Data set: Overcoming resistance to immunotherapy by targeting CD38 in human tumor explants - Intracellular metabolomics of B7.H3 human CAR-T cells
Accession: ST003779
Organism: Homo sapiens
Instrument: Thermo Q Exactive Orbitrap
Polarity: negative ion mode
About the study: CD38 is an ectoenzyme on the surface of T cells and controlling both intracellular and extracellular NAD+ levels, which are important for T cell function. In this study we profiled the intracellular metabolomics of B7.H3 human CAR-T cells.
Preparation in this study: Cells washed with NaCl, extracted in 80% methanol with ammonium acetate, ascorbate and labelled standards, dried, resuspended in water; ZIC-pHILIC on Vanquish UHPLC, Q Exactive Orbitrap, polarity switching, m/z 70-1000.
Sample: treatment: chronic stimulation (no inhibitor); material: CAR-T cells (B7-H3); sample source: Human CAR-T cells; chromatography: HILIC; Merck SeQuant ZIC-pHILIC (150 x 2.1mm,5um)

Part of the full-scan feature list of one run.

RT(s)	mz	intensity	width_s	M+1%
419	298.055	3.1e5	7	-
419	257.077	2.8e5	7	-
419	147.056	2.5e5	10	-
419	154.051	2.2e5	13	-
421	246.061	1.7e6	7	-
421	201.088	1.5e6	8	-
421	447.089	1.3e6	6	15
421	156.030	9.6e5	7	-
421	117.019	6.9e5	14	-
421	303.053	5.3e5	6	-
421	547.152	5.0e5	5	-
421	271.056	4.3e5	8	-
421	338.099	3.9e5	7	-
421	221.066	3.7e5	9	-
421	170.009	3.5e5	9	-
421	202.072	3.5e5	6	-
421	301.056	3.5e5	7	-
421	177.040	3.3e5	13	-
421	181.062	3.1e5	15	-
421	321.046	2.9e5	7	-
421	256.046	2.8e5	14	-
421	240.051	2.8e5	9	-
421	199.072	2.6e5	13	-
421	343.028	2.6e5	5	-
421	270.073	2.5e5	8	-
421	439.089	2.5e5	6	-
421	294.082	2.4e5	7	-
421	141.006	2.3e5	5	-
421	529.141	2.2e5	5	-
421	216.051	2.2e5	12	-
421	469.070	2.0e5	6	-
422	151.051	2.0e6	8	8
422	201.040	1.9e6	10	11
422	123.056	1.7e6	8	-
422	183.077	1.3e6	10	11
422	155.001	1.3e6	71	-
422	305.051	1.2e6	9	12
422	146.046	1.0e6	7	-
422	182.093	9.6e5	8	-
422	331.067	9.5e5	16	15
422	254.078	8.1e5	9	-
422	251.003	7.2e5	7	-
422	137.035	6.9e5	25	-
422	88.988	6.5e5	21	-
422	152.035	5.8e5	7	-
422	126.019	5.3e5	17	-
422	377.072	5.2e5	10	18
422	389.072	5.2e5	10	-
422	83.014	4.9e5	19	-
422	114.019	4.7e5	21	-
422	247.045	4.7e5	17	-
422	213.040	4.5e5	9	-
422	144.030	3.5e5	17	-
422	328.067	3.2e5	7	-
422	387.056	3.0e5	8	-
422	167.046	3.0e5	10	-
422	73.029	2.8e5	17	-
422	377.036	2.8e5	5	-
422	125.035	2.8e5	8	-
422	385.088	2.7e5	12	-
422	140.035	2.6e5	20	-
422	333.046	2.6e5	10	-
422	170.993	2.3e5	16	-
422	315.072	2.2e5	8	-
422	207.051	2.1e5	37	-
422	220.082	2.1e5	7	-
422	172.061	2.0e5	7	-
422	184.025	2.0e5	10	-
422	218.067	2.0e5	9	-
422	373.022	1.9e5	6	-
422	445.061	1.9e5	7	-
422	313.056	1.9e5	7	-
423	124.988	2.0e6	7	6
423	142.998	1.5e6	15	8
423	139.999	1.4e6	8	-
423	142.014	1.4e6	9	-
423	127.003	1.3e6	9	-
423	317.051	1.3e6	10	11
423	465.099	1.1e6	8	20
423	329.051	1.1e6	8	15
423	417.067	1.0e6	8	16
423	274.056	9.3e5	29	22
423	285.025	8.3e5	8	-
423	311.051	7.1e5	7	-
423	215.019	6.8e5	13	-
423	140.986	6.0e5	6	-
423	347.042	5.8e5	6	-
423	154.998	5.0e5	8	16
423	214.035	4.8e5	8	-
423	198.040	4.5e5	14	-
423	243.051	4.5e5	10	-
423	203.019	4.4e5	10	-
423	211.024	4.3e5	14	-
423	143.035	3.9e5	20	-
423	136.040	3.6e5	7	-
423	235.045	3.5e5	8	-
423	183.029	3.4e5	20	-
423	212.056	3.3e5	12	-
423	225.051	2.9e5	10	-
423	273.061	2.6e5	13	-
423	373.041	2.5e5	8	-
423	137.024	2.5e5	26	-
423	163.051	2.3e5	10	-
423	265.046	2.3e5	9	-
423	264.096	2.2e5	8	-
423	361.040	2.1e5	9	-
423	128.983	2.0e5	8	-
423	277.044	2.0e5	7	-
423	118.051	1.9e5	6	-
423	407.073	1.9e5	12	-
424	383.046	1.9e6	14	13
424	199.024	9.3e5	9	-
424	286.056	7.0e5	10	-
424	124.991	6.7e5	8	-
424	71.014	6.2e5	27	-
424	155.046	6.1e5	14	-
424	351.104	5.1e5	14	-
424	257.030	4.1e5	14	-
424	124.004	2.5e5	12	-
424	159.029	2.5e5	9	-
424	227.019	2.2e5	16	-
424	395.073	2.0e5	15	-
425	339.056	6.2e5	13	-
425	381.030	4.7e5	13	-
426	154.014	8.0e5	14	-
426	171.066	5.8e5	12	-
426	110.024	4.6e5	15	-
426	239.019	3.6e5	50	-
426	273.025	3.4e5	10	-
426	244.046	3.0e5	19	-
426	349.041	1.9e5	12	-
428	254.015	1.1e6	14	-
428	289.056	8.7e5	13	11
428	330.063	5.4e5	14	-
428	425.083	5.4e5	13	19
428	98.025	3.7e5	43	-
428	327.019	2.0e5	8	-
428	127.076	1.9e5	12	-
429	245.030	8.2e5	16	-
429	205.035	7.1e5	9	-
429	293.051	5.7e5	17	14
429	158.014	4.6e5	8	-
429	364.052	4.2e5	9	-
429	223.045	4.1e5	14	-
429	292.067	3.0e5	15	-
429	211.072	2.9e5	17	-
429	139.051	2.7e5	23	-
430	189.040	1.8e6	14	10
430	359.062	6.7e5	12	19
430	229.035	4.4e5	20	-
430	197.056	4.0e5	19	-
430	121.082	3.2e5	10	-
430	132.056	2.0e5	14	-
431	249.061	1.1e6	46	11
431	217.035	8.7e5	17	8
431	182.009	5.4e5	12	-
431	107.036	3.4e5	23	-
431	202.052	2.8e5	8	-
431	125.900	2.3e5	20	-
431	353.036	2.1e5	9	-
432	100.985	1.1e6	86	-
432	301.067	1.0e6	12	14
432	162.960	3.6e5	74	-
432	241.035	3.1e5	39	-
432	197.045	2.9e5	10	-
433	304.067	1.6e6	10	11
433	99.009	1.1e6	20	-
433	215.067	6.9e5	13	-
433	169.062	5.9e5	14	-
433	323.050	2.7e5	13	-
433	226.996	2.7e5	12	-
433	88.040	2.4e5	16	-
435	319.067	1.2e6	14	13
435	126.905	1.0e6	8	-
435	263.040	6.9e5	31	14
435	183.041	5.2e5	58	-
435	116.035	3.4e5	32	-
435	80.012	2.6e5	86	-
435	391.088	2.4e5	43	-
435	222.024	2.4e5	15	-
435	241.046	1.9e5	13	-
435	245.094	1.8e5	9	-
436	166.054	1.7e6	24	-
436	100.040	5.8e5	21	-
436	130.998	3.3e5	22	-
436	127.040	1.9e5	46	-
436	300.002	1.8e5	17	-
437	284.041	6.7e5	15	13
437	113.996	4.8e5	13	-
437	318.063	3.6e5	12	-
437	187.097	2.3e5	14	-
439	293.997	6.5e5	14	-
439	425.057	2.3e5	12	-
440	391.032	6.9e5	10	12
440	85.029	6.1e5	35	-
440	371.974	5.9e5	16	-
440	227.067	3.3e5	34	-
440	145.050	2.3e5	16	-
440	371.062	1.9e5	35	-
442	450.948	2.1e5	19	-
